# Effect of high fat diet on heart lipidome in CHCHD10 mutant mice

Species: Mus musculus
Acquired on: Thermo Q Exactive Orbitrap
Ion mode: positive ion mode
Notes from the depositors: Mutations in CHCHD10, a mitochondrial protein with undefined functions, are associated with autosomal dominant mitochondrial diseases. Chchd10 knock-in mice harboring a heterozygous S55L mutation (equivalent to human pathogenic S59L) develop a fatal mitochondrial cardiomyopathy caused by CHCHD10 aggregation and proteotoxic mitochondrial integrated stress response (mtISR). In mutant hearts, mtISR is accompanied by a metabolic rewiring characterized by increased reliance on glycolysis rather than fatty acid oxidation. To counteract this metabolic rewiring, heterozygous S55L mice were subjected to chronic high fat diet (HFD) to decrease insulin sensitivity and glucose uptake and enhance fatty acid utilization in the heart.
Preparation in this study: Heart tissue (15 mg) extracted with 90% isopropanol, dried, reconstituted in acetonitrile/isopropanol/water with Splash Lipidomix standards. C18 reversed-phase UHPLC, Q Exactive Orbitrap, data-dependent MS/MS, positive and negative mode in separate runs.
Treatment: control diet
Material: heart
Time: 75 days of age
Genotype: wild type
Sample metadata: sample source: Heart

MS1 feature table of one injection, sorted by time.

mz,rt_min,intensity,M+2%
654.6222,22.71,5.7e5,-
1014.7860,22.71,5.1e5,43
712.6820,22.71,5.0e5,-
643.5290,22.71,3.8e5,-
660.5564,22.71,3.6e5,-
798.6795,22.71,3.1e5,-
859.4867,22.71,3.1e5,-
737.7480,22.73,2.2e6,-
751.7643,22.73,2.1e6,12
609.5812,22.73,1.5e6,14
591.5705,22.73,1.3e6,-
565.5536,22.73,9.5e5,-
583.5668,22.73,8.7e5,-
614.6228,22.73,8.3e5,-
682.6695,22.73,7.0e5,-
934.8046,22.73,3.6e5,-
383.3303,22.73,3.3e5,-
561.4875,22.73,3.3e5,-
1040.8020,22.73,3.0e5,-
694.6803,22.75,1.7e6,-
708.6973,22.75,1.4e6,-
676.6585,22.75,9.9e5,-
723.7316,22.75,9.7e5,-
678.6384,22.75,7.9e5,-
1060.8294,22.75,5.4e5,-
916.7950,22.75,4.0e5,-
770.6646,22.75,3.7e5,-
932.7885,22.75,3.5e5,-
811.6623,22.75,3.5e5,-
995.3298,22.77,5.6e6,57
994.3289,22.77,5.5e6,-
1032.8201,22.77,2.7e6,-
661.6115,22.77,1.7e6,-
608.6326,22.77,1.2e6,-
760.6431,22.77,9.2e5,-
698.6462,22.77,7.5e5,-
787.6037,22.77,6.7e5,-
890.7790,22.77,5.7e5,-
613.5176,22.77,5.0e5,-
626.6058,22.77,3.6e5,-
910.7489,22.77,3.5e5,-
795.6628,22.77,3.2e5,-
855.7437,22.77,3.0e5,-
635.5954,22.79,1.5e6,-
1129.3161,22.79,8.0e5,76
617.5839,22.79,6.4e5,-
885.7368,22.79,3.5e5,-
748.5255,22.79,3.4e5,-
872.7106,22.81,3.0e6,-
1128.3150,22.81,6.9e5,-
834.7166,22.81,6.8e5,-
746.6636,22.81,5.5e5,-
652.6240,22.81,4.9e5,-
704.6908,22.81,4.2e5,-
340.2923,22.81,3.7e5,-
920.6790,22.81,3.3e5,-
835.4861,22.83,1.1e6,-
1171.7533,22.83,6.7e5,-
709.6518,22.83,6.5e5,-
853.4935,22.83,4.3e5,-
619.5284,22.83,4.1e5,-
686.5720,22.83,3.2e5,-
1028.8025,22.85,1.4e6,-
699.5940,22.85,4.7e5,-
633.5258,22.85,3.2e5,-
824.5994,22.85,3.1e5,-
607.5067,22.86,5.4e5,-
944.7381,22.86,4.7e5,-
836.6752,22.86,4.6e5,-
936.7633,22.86,3.1e5,-
828.6493,22.88,3.6e6,19
682.6340,22.88,1.6e6,15
385.2731,22.88,6.1e5,-
1058.8136,22.88,5.7e5,-
1080.8348,22.88,3.8e5,-
772.6802,22.88,3.5e5,-
820.8467,22.88,3.3e5,-
708.6484,22.90,1.1e6,-
794.6192,22.90,9.5e5,-
636.5553,22.90,7.3e5,-
726.6958,22.90,6.0e5,-
1054.8171,22.90,4.8e5,-
855.7055,22.90,4.3e5,-
654.6656,22.90,3.9e5,-
747.6679,22.90,3.5e5,-
526.4306,22.90,3.5e5,-
660.9510,22.90,3.3e5,-
656.6178,22.90,3.1e5,-
664.6594,22.92,4.1e6,14
892.7166,22.92,3.3e6,24
646.6484,22.92,2.7e6,12
754.6700,22.92,2.1e6,19
737.6454,22.92,2.0e6,12
684.6127,22.92,1.5e6,-
696.6856,22.92,1.2e6,-
1182.9261,22.92,9.9e5,40
599.4637,22.92,8.6e5,-
860.7325,22.92,7.9e5,-
601.4768,22.92,4.7e5,-
770.6643,22.92,4.4e5,-
